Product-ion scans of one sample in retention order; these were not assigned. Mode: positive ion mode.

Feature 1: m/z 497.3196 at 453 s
90.976  21, 158.963  44, 497.320  999

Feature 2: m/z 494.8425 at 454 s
128.956  943, 158.966  999, 226.950  712

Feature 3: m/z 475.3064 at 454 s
128.954  27, 200.951  60, 472.806  19, 473.337  21, 475.306  999

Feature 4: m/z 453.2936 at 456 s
128.954  31, 453.293  999

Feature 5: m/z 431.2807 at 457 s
90.976  70, 158.963  157, 226.952  53, 373.230  54, 431.280  999

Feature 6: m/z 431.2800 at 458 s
90.977  143, 158.963  105, 226.952  122, 431.280  999

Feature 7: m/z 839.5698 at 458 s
158.965  10, 216.929  13, 226.952  31, 294.936  11, 839.571  999

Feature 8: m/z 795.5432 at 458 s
795.544  999

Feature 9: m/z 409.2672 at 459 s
128.952  264, 409.263  999

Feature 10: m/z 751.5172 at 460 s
751.518  999

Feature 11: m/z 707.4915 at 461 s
707.492  999

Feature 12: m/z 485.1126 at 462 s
80.949  29, 128.953  47, 485.112  999

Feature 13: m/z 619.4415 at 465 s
331.952  7, 351.964  8, 393.971  18, 413.977  14, 415.975  9, 455.988  12, 457.984  5, 475.996  19, 477.989  32, 540.007  70, 541.010  7, 558.017  27, 619.440  999

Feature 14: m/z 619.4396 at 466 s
289.944  8, 331.952  7, 393.971  16, 413.979  9, 415.971  9, 455.986  16, 475.995  16, 477.990  27, 540.006  75, 541.012  8, 558.017  24, 619.439  999

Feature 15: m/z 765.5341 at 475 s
216.921  40, 226.953  164, 307.266  48, 437.190  67, 765.533  999

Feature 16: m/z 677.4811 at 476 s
90.976  16, 158.964  23, 200.951  116, 216.922  15, 218.916  11, 226.954  25, 307.264  40, 336.929  28, 677.481  999

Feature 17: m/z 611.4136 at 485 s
158.961  44, 200.953  338, 216.919  30, 226.950  94, 611.414  999

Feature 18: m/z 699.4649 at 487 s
90.978  29, 158.963  84, 200.955  40, 216.922  40, 226.952  208, 529.323  38, 699.465  999

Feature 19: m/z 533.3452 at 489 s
190.922  85, 200.950  193, 531.385  50, 533.350  999

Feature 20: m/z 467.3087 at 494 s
128.953  82, 467.306  999

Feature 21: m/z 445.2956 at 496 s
443.341  86, 445.297  999

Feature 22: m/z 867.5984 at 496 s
90.980  26, 158.963  67, 200.953  35, 226.951  55, 336.926  28, 394.885  32, 462.879  28, 867.604  999

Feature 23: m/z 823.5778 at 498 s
158.962  8, 200.951  7, 216.920  9, 226.952  15, 362.928  6, 823.576  999

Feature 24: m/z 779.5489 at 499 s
301.215  5, 309.276  5, 779.549  999

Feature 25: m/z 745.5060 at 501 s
200.951  23, 226.951  7, 336.927  9, 745.507  999

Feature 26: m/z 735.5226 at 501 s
200.951  5, 309.282  5, 735.523  999

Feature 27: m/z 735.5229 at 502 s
143.109  8, 158.971  8, 200.953  36, 216.925  13, 226.952  16, 326.901  12, 336.936  9, 735.524  999

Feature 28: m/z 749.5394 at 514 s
158.964  79, 200.950  50, 206.892  29, 216.925  64, 226.951  127, 404.919  33, 749.537  999

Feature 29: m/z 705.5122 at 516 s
158.965  61, 216.919  19, 226.951  146, 227.952  21, 362.936  21, 705.515  999

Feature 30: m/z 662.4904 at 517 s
200.951  135, 226.950  71, 264.930  57, 320.859  41, 662.487  999

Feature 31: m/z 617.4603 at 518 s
158.965  23, 226.954  29, 289.946  32, 291.937  28, 309.952  22, 331.952  76, 351.960  23, 352.952  18, 373.964  27, 393.975  72, 413.981  41, 415.969  46, 455.990  64, 475.991  81, 477.989  103, 540.006  330, 558.019  92, 617.459  999

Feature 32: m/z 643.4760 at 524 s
184.888  20, 200.949  25, 640.447  17, 641.460  21, 643.476  999

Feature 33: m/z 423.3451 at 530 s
80.947  27, 90.977  106, 158.964  53, 184.888  28, 242.844  40, 423.345  999

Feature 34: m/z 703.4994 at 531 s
158.962  40, 200.951  27, 226.951  126, 362.927  15, 700.479  16, 701.470  14, 703.497  999

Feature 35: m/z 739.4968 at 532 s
90.976  18, 158.965  17, 200.954  37, 226.948  42, 336.925  33, 708.466  20, 708.965  20, 709.459  21, 737.476  18, 739.496  999

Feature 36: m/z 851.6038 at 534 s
90.978  39, 200.954  121, 226.951  50, 310.928  97, 320.856  44, 378.917  110, 446.901  51, 465.221  55, 514.889  85, 851.608  999

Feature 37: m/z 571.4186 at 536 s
90.977  35, 158.965  67, 184.889  39, 200.951  65, 569.316  40, 569.395  43, 571.417  999

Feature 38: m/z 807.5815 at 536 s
200.952  55, 216.924  33, 226.952  61, 332.918  21, 807.579  999

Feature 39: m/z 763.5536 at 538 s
90.974  34, 140.067  27, 158.962  58, 200.951  31, 216.923  66, 218.919  36, 222.887  19, 226.950  172, 352.896  30, 358.853  18, 420.884  23, 763.552  999

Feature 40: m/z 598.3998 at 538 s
158.963  82, 190.928  66, 200.952  538, 216.922  59, 226.951  67, 311.298  51, 312.321  93, 596.591  115, 598.400  999

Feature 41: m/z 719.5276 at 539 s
158.962  6, 174.953  7, 200.951  9, 226.952  9, 310.836  7, 310.925  18, 320.864  6, 378.917  9, 719.527  999

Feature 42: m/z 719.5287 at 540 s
158.960  10, 174.954  27, 184.889  7, 200.950  20, 226.954  9, 242.841  9, 252.875  10, 310.926  40, 312.830  8, 320.865  18, 378.821  7, 378.917  16, 514.892  8, 719.528  999

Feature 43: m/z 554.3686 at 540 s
158.965  116, 216.919  124, 226.950  263, 244.844  52, 551.630  139, 554.368  999

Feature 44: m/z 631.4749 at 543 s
90.977  6, 158.964  23, 226.879  12, 226.954  30, 294.865  6, 631.475  999

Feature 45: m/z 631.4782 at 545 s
158.962  113, 184.893  65, 200.959  51, 226.951  230, 294.864  63, 326.897  54, 631.476  999

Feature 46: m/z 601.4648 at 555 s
158.966  45, 190.920  42, 200.952  285, 216.923  25, 226.951  80, 326.899  41, 601.466  999

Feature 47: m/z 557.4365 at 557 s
90.977  86, 158.963  155, 200.955  88, 216.923  221, 226.950  198, 555.413  37, 557.440  999

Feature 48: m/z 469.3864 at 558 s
64.978  50, 90.975  35, 128.954  60, 184.887  56, 200.953  105, 467.804  37, 469.387  999

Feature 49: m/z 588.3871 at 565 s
158.964  112, 184.887  90, 190.923  62, 200.952  276, 216.924  46, 226.950  54, 252.877  109, 318.865  44, 320.861  58, 326.900  41, 588.385  999

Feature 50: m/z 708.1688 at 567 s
90.977  97, 158.962  104, 174.953  115, 200.953  896, 226.951  538, 232.908  156, 242.939  112, 252.880  92, 310.929  194, 336.923  121, 368.887  236, 705.508  119, 708.168  999

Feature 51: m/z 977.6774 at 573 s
90.976  12, 158.964  30, 200.953  27, 216.926  13, 226.951  82, 310.930  7, 336.926  9, 362.929  23, 378.915  16, 388.853  10, 430.912  15, 446.900  7, 498.906  10, 504.857  10, 572.767  7, 572.847  12, 574.848  7, 977.674  999

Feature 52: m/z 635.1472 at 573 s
90.977  151, 158.964  426, 160.966  57, 200.955  68, 226.878  118, 226.952  999, 283.258  141, 294.866  200, 294.940  66, 295.861  54, 311.297  176, 362.851  98, 430.920  52, 633.145  124, 633.361  51, 633.433  102, 635.146  653

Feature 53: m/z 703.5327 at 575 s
90.978  62, 158.963  257, 200.950  76, 226.951  797, 252.881  24, 294.861  50, 328.893  26, 362.851  37, 362.928  98, 430.917  47, 700.512  38, 703.535  999

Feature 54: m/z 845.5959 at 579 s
200.953  5, 226.952  6, 845.596  999

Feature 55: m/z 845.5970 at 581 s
90.976  7, 158.964  14, 174.951  6, 200.952  58, 216.924  13, 226.952  44, 232.913  13, 310.927  11, 336.929  19, 368.890  16, 378.910  8, 404.913  10, 436.869  8, 472.902  11, 504.864  8, 506.863  6, 843.565  11, 845.595  999

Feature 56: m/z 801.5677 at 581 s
158.964  7, 200.954  8, 226.952  12, 801.570  999

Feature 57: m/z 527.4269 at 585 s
90.977  144, 158.964  138, 184.890  213, 190.925  156, 200.952  233, 226.953  113, 252.877  178, 320.861  64, 525.287  240, 527.430  999

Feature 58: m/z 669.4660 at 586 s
128.952  96, 158.965  325, 190.924  157, 200.952  601, 216.926  106, 226.951  501, 258.906  54, 264.933  50, 311.297  68, 326.903  62, 336.924  95, 362.926  50, 394.885  50, 667.397  90, 669.464  999

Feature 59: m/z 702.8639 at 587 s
90.977  103, 158.964  224, 200.953  132, 226.951  999, 227.205  66, 227.955  37, 232.915  32, 294.862  76, 294.938  57, 362.851  61, 362.927  178, 363.932  30, 430.913  69

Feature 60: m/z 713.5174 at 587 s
713.518  999

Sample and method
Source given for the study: Marine Sediment
Acquired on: impact
Material: marine reef sediment
Method: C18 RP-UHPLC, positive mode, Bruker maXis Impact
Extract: 50% methanol
Title: SEED Sediment Samples Dec 2018
Keywords: Marine Sediment, Reef, Soil
Accession: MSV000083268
